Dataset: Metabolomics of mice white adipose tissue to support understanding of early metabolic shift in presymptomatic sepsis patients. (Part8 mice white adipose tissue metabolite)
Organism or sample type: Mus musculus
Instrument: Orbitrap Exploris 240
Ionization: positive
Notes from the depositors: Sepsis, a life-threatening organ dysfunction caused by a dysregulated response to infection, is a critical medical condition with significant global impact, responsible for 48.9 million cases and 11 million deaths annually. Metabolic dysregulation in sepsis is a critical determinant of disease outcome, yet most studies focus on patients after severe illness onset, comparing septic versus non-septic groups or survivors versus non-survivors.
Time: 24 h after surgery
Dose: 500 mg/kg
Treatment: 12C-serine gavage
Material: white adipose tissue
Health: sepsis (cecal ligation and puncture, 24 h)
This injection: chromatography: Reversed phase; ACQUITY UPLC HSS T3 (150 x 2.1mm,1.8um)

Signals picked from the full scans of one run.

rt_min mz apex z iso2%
7.74 192.138 5.0e5 - -
7.75 199.180 4.7e5 - -
7.76 97.101 4.3e5 - -
7.76 133.101 4.0e5 - -
7.76 203.086 3.8e5 - -
7.76 246.222 3.7e5 - -
7.76 119.086 3.6e5 - -
7.76 129.091 2.9e5 - -
7.76 121.101 2.7e5 - -
7.76 149.060 2.4e5 - -
7.76 139.112 2.2e5 - -
7.76 147.117 2.0e5 - -
7.76 196.170 2.0e5 - -
7.77 151.148 3.0e5 - -
7.77 115.075 2.4e5 - -
7.77 169.086 2.0e5 - -
7.77 97.065 1.9e5 - -
7.78 127.112 3.7e5 - -
7.78 221.154 2.1e5 - -
7.79 241.178 5.4e5 - -
7.79 279.093 4.5e5 - -
7.79 617.356 3.4e5 - -
7.79 236.907 3.0e5 - -
7.79 255.196 2.8e5 - -
7.79 237.185 1.8e5 - -
7.79 227.128 1.6e5 - -
7.79 199.133 1.6e5 - -
7.81 195.138 4.7e5 - -
7.81 217.143 2.8e5 - -
7.82 175.112 5.2e5 - -
7.82 259.130 4.9e5 - -
7.82 191.164 4.8e5 - -
7.82 226.952 1.6e5 - -
7.82 271.190 1.3e5 - -
7.84 225.043 5.2e5 - -
7.84 240.196 5.0e5 - -
7.84 215.164 4.1e5 - -
7.84 229.143 1.6e5 - -
7.84 251.164 1.5e5 - -
7.85 201.149 4.3e5 - -
